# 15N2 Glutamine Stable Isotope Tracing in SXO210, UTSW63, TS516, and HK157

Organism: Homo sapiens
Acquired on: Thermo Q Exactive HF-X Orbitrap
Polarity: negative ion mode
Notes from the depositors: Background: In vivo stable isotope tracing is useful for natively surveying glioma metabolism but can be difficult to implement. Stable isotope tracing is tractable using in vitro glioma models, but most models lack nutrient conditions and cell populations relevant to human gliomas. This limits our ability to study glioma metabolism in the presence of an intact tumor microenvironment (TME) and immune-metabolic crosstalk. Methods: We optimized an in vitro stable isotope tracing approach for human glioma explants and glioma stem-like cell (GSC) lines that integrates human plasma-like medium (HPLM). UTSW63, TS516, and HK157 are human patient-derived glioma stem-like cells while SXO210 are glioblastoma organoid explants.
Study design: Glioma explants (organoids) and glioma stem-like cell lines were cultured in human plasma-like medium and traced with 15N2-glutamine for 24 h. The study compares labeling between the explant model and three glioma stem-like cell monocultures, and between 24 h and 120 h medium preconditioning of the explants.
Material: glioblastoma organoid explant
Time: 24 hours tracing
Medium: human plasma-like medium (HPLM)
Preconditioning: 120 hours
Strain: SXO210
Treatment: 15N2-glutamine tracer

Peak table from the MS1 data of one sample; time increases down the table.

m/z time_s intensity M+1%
174.955 181 2.7e5 -
156.005 181 2.7e5 -
165.023 181 1.7e5 -
255.230 181 1.6e5 -
237.081 181 1.1e5 -
83.025 182 5.6e5 -
157.989 182 1.6e5 -
192.958 182 1.6e5 -
94.973 182 1.4e5 -
88.040 182 1.2e5 -
498.172 182 9.0e4 -
78.967 183 2.8e5 -
249.580 183 2.2e5 -
94.986 183 1.6e5 -
288.058 183 1.5e5 -
116.043 183 1.4e5 -
343.995 183 1.3e5 -
170.082 183 1.2e5 -
240.970 183 6.3e4 -
173.118 185 3.0e5 -
104.072 185 2.5e5 -
248.085 185 2.5e5 -
162.894 185 1.2e5 -
132.954 185 1.0e5 -
87.010 185 1.0e5 -
374.045 185 9.6e4 -
225.186 185 9.1e4 -
277.145 185 7.2e4 -
249.083 186 3.3e5 -
497.168 186 3.3e5 -
780.593 186 1.4e5 -
240.161 186 1.3e5 -
149.945 186 1.1e5 -
842.558 186 6.8e4 -
154.087 187 1.4e5 -
199.134 187 1.2e5 -
141.092 187 1.1e5 -
228.205 187 9.3e4 -
169.087 188 2.5e5 -
135.045 188 2.4e5 -
242.070 188 2.3e5 -
213.077 188 1.3e5 -
185.155 188 1.2e5 -
254.961 188 9.5e4 -
238.080 188 7.8e4 -
249.078 189 7.6e5 -
166.051 189 3.4e5 -
132.067 189 2.8e5 -
145.051 189 2.3e5 -
99.020 189 1.7e5 -
131.035 189 1.5e5 -
572.300 189 1.4e5 -
300.026 189 1.4e5 -
188.952 189 1.3e5 -
194.940 189 1.3e5 -
173.950 189 1.2e5 -
483.152 189 1.1e5 -
173.082 190 7.8e5 12
241.574 190 5.8e5 -
189.041 190 4.4e5 -
105.000 190 3.1e5 -
225.203 190 2.9e5 -
192.088 190 1.9e5 -
135.942 190 1.8e5 -
111.009 190 1.3e5 -
256.086 190 1.3e5 -
620.293 190 1.3e5 -
142.051 190 1.3e5 -
151.903 190 1.2e5 -
116.960 190 1.1e5 -
141.056 190 1.0e5 -
135.916 191 2.4e5 -
621.306 191 2.0e5 -
80.012 191 1.7e5 -
794.555 191 1.6e5 -
76.958 191 1.3e5 -
243.180 191 1.2e5 -
193.051 191 1.1e5 -
743.544 191 1.0e5 -
137.911 191 9.8e4 -
147.066 191 9.8e4 -
723.517 191 9.3e4 -
519.149 191 8.9e4 -
248.008 191 7.7e4 -
244.156 191 7.2e4 -
150.989 193 1.6e5 -
225.200 193 1.6e5 -
126.020 193 1.4e5 -
154.966 193 1.2e5 -
226.109 193 9.9e4 -
203.093 193 9.4e4 -
214.145 194 7.6e5 17
154.947 194 7.6e5 -
94.998 194 6.7e5 -
196.065 194 5.0e5 -
185.082 194 4.5e5 -
79.958 194 2.3e5 -
232.979 194 1.8e5 -
229.156 194 1.2e5 -
99.045 194 1.1e5 -
225.077 194 1.1e5 -
137.991 194 9.1e4 -
166.094 194 8.8e4 -
463.266 195 7.4e5 62
462.258 195 5.0e5 59
125.061 195 2.0e5 -
351.221 195 1.6e5 -
168.020 195 1.4e5 -
127.040 195 1.2e5 -
201.113 195 1.2e5 -
136.943 195 1.1e5 -
155.947 195 1.1e5 -
349.202 195 1.1e5 -
272.098 195 8.8e4 -
619.290 196 3.6e5 -
247.072 196 2.5e5 -
461.250 196 1.6e5 -
199.061 196 1.4e5 -
445.296 196 1.2e5 -
726.546 196 1.2e5 -
343.213 196 1.1e5 -
194.939 196 1.0e5 -
137.971 196 1.0e5 -
137.036 196 9.5e4 -
475.161 197 6.0e5 32
449.250 197 2.6e5 53
474.257 197 1.6e5 -
134.007 197 1.5e5 -
259.119 197 1.4e5 -
242.075 197 1.4e5 -
200.912 197 1.3e5 -
239.140 197 1.2e5 -
746.514 197 1.1e5 -
254.080 197 1.1e5 -
616.472 197 1.0e5 -
792.597 197 9.7e4 -
231.088 197 9.5e4 -
224.093 197 9.4e4 -
792.540 197 8.8e4 -
570.285 197 8.6e4 -
599.321 198 6.9e5 41
522.284 198 6.2e5 37
234.064 198 4.4e5 23
597.305 198 3.1e5 38
450.258 198 3.1e5 52
752.562 198 2.7e5 -
266.151 198 2.7e5 -
568.269 198 2.2e5 52
475.265 198 1.9e5 -
178.054 198 1.6e5 -
245.103 198 1.4e5 -
154.966 198 9.7e4 -
328.185 198 7.6e4 -
92.728 198 6.8e4 -
189.113 199 3.0e5 -
156.067 199 1.7e5 -
94.985 199 1.4e5 -
169.017 199 1.2e5 -
137.911 199 9.3e4 -
196.065 201 5.8e5 -
134.973 201 4.1e5 -
202.109 201 2.7e5 -
168.989 201 1.4e5 -
258.171 201 1.1e5 -
161.046 201 9.6e4 -
227.165 201 8.6e4 -
124.991 202 7.5e5 -
83.025 202 4.0e5 -
134.047 202 3.1e5 -
76.983 202 1.3e5 -
75.962 202 1.2e5 -
856.512 202 1.1e5 -
453.233 203 3.4e5 -
546.284 203 1.6e5 -
135.942 203 1.4e5 -
544.269 203 1.3e5 -
127.076 203 1.3e5 -
256.156 203 1.2e5 -
186.934 203 9.8e4 -
283.256 203 9.2e4 -
374.045 203 8.2e4 -
824.582 204 9.1e4 -
700.502 204 7.5e4 -
139.040 204 6.5e4 -
375.031 205 2.1e5 -
419.257 205 8.6e4 -
330.919 205 5.9e4 -
163.023 205 5.8e4 -
146.908 206 4.1e5 -
321.220 206 1.3e5 -
89.045 206 1.0e5 -
179.014 206 9.9e4 -
178.881 206 7.4e4 -
525.303 207 2.7e5 -
139.976 207 1.6e5 -
148.907 207 1.6e5 -
86.025 207 1.5e5 -
701.513 207 1.2e5 -
170.102 207 6.9e4 -
204.981 209 7.7e5 -
422.187 209 1.9e5 -
487.202 209 1.5e5 -
236.093 209 1.5e5 -
846.624 209 1.1e5 -
500.279 209 9.8e4 -
723.518 209 9.5e4 -
833.518 209 8.8e4 -
183.066 209 6.6e4 -
165.059 210 4.8e5 -
300.182 210 4.1e5 18
96.960 210 3.6e5 -
173.045 210 3.0e5 -
437.268 210 2.1e5 -
283.256 210 9.8e4 -
316.213 210 9.6e4 -
777.564 210 8.9e4 -
794.555 210 8.9e4 -
780.592 210 8.5e4 -
489.182 210 8.1e4 -
328.184 210 7.5e4 -
94.998 211 6.3e5 -
167.058 211 3.6e5 -
355.045 211 2.8e5 -
102.064 211 2.7e5 -
165.024 211 1.2e5 -
297.102 211 1.0e5 -
817.581 211 9.0e4 -
277.145 211 7.7e4 -
451.403 211 6.6e4 -
322.108 212 1.0e5 -
166.044 212 9.8e4 -
163.004 212 8.6e4 -
447.065 213 9.8e4 -
244.986 213 6.8e4 -
141.924 213 6.6e4 -
94.963 214 6.7e5 -
94.983 214 2.5e5 -
151.013 214 1.2e5 -
94.925 214 8.6e4 -
164.984 214 8.5e4 -
554.347 214 8.5e4 -
172.929 214 6.8e4 -
198.954 215 2.2e5 -
248.054 215 1.7e5 -
194.939 215 1.2e5 -
128.933 215 1.0e5 -
377.143 215 9.8e4 -
772.530 215 9.4e4 -
250.037 215 8.5e4 -
158.912 215 8.0e4 -
792.577 215 7.6e4 -
746.514 215 7.6e4 -
237.077 215 7.2e4 -
246.057 217 4.0e5 -
119.976 217 1.4e5 -
84.009 217 1.1e5 -
226.109 217 8.7e4 -
87.047 217 8.6e4 -
118.952 217 6.3e4 -
138.988 218 3.1e5 -
473.208 218 2.0e5 -
135.916 218 1.9e5 -
179.002 218 1.5e5 -
126.936 218 1.4e5 -
111.042 218 1.3e5 -
155.037 218 9.3e4 -
279.164 218 9.2e4 -
316.213 218 8.7e4 -
794.535 218 8.6e4 -
725.514 218 7.9e4 -
272.098 218 7.2e4 -
161.082 219 2.6e5 -
76.958 219 1.2e5 -
170.082 219 8.0e4 -
96.971 219 6.8e4 -
347.004 219 5.7e4 -
76.983 220 1.1e5 -
136.943 220 1.0e5 -
183.013 220 8.8e4 -
299.259 220 8.0e4 -
244.982 220 7.9e4 -
160.893 220 5.5e4 -
94.984 221 1.5e5 -
248.058 221 1.2e5 -
207.012 221 1.1e5 -
336.899 221 7.7e4 -
277.145 221 7.6e4 -
846.588 221 7.5e4 -
186.934 221 7.0e4 -
857.518 221 6.8e4 -
323.169 221 6.3e4 -
135.951 221 5.8e4 -
168.050 222 3.0e5 -
168.999 222 2.6e5 -
100.986 222 2.3e5 -
267.144 222 1.2e5 -
240.064 222 9.0e4 -
83.025 223 7.1e5 -
196.065 223 3.6e5 -
225.204 223 2.7e5 -
79.958 223 2.1e5 -
571.289 223 2.0e5 -
240.161 223 1.6e5 -
99.020 223 1.3e5 -
302.928 223 1.2e5 -
151.040 223 1.2e5 -
239.093 223 9.0e4 -
112.040 223 8.3e4 -
313.176 223 7.9e4 -
269.103 223 7.8e4 -
409.236 223 6.6e4 -
121.033 223 6.2e4 -
524.300 225 8.3e5 -
159.066 225 5.3e5 -
184.938 225 1.9e5 -
153.982 225 1.3e5 -
844.608 225 1.2e5 -
127.003 225 1.0e5 -
156.955 225 9.8e4 -
199.134 225 8.7e4 -
866.593 225 8.3e4 -
257.925 225 8.2e4 -
858.528 225 8.0e4 -
166.994 225 7.8e4 -
779.580 225 7.7e4 -
244.906 225 7.0e4 -
179.035 225 6.8e4 -
125.024 225 6.7e4 -
89.045 225 6.5e4 -
160.970 225 6.4e4 -
231.088 225 6.0e4 -
97.066 226 2.8e5 -
206.047 226 2.0e5 -
158.871 226 1.9e5 -
467.221 226 1.8e5 -
162.077 226 1.7e5 -
227.057 226 1.3e5 -
188.939 226 1.0e5 -
569.273 226 8.7e4 -
188.952 226 8.3e4 -
172.929 226 7.6e4 -
309.280 226 6.1e4 -
170.102 226 5.6e4 -
371.060 227 1.7e5 -
76.971 227 1.6e5 -
135.948 227 1.5e5 -
355.056 227 1.2e5 -
210.914 227 1.1e5 -
149.945 227 9.8e4 -
94.988 227 9.6e4 -
160.868 227 9.4e4 -
242.961 227 9.3e4 -
164.035 227 9.2e4 -
182.989 227 8.7e4 -
489.182 227 8.6e4 -
99.045 227 8.1e4 -
352.997 227 8.0e4 -
826.503 227 6.3e4 -
184.961 227 5.9e4 -
171.066 228 4.5e5 -
194.906 228 2.3e5 -
194.940 228 1.1e5 -
328.184 228 9.8e4 -
173.963 228 9.4e4 -
74.962 228 9.2e4 -
380.906 228 8.8e4 -
848.604 228 8.8e4 -
452.279 228 8.5e4 -
152.072 228 7.8e4 -
226.109 228 7.6e4 -
172.098 228 7.6e4 -
365.164 228 7.4e4 -
164.986 229 1.4e5 -
220.049 229 8.8e4 -
213.077 229 8.2e4 -
178.054 229 7.1e4 -
227.068 229 6.1e4 -
846.624 229 5.4e4 -
204.913 230 2.0e5 -
118.051 230 1.6e5 -
391.286 230 1.5e5 -
113.061 230 1.1e5 -
245.103 230 8.2e4 -
224.093 230 6.6e4 -
244.986 230 5.0e4 -
131.071 231 2.1e5 -
225.205 231 1.8e5 -
92.928 231 1.3e5 -
224.013 231 1.1e5 -
330.919 231 1.1e5 -
229.039 231 1.0e5 -
76.971 231 1.0e5 -
250.124 231 6.3e4 -
223.028 233 3.2e5 -
130.931 233 1.3e5 -
343.213 233 1.1e5 -
135.045 233 6.6e4 -
113.952 233 6.3e4 -
169.051 233 6.2e4 -
119.947 233 6.1e4 -
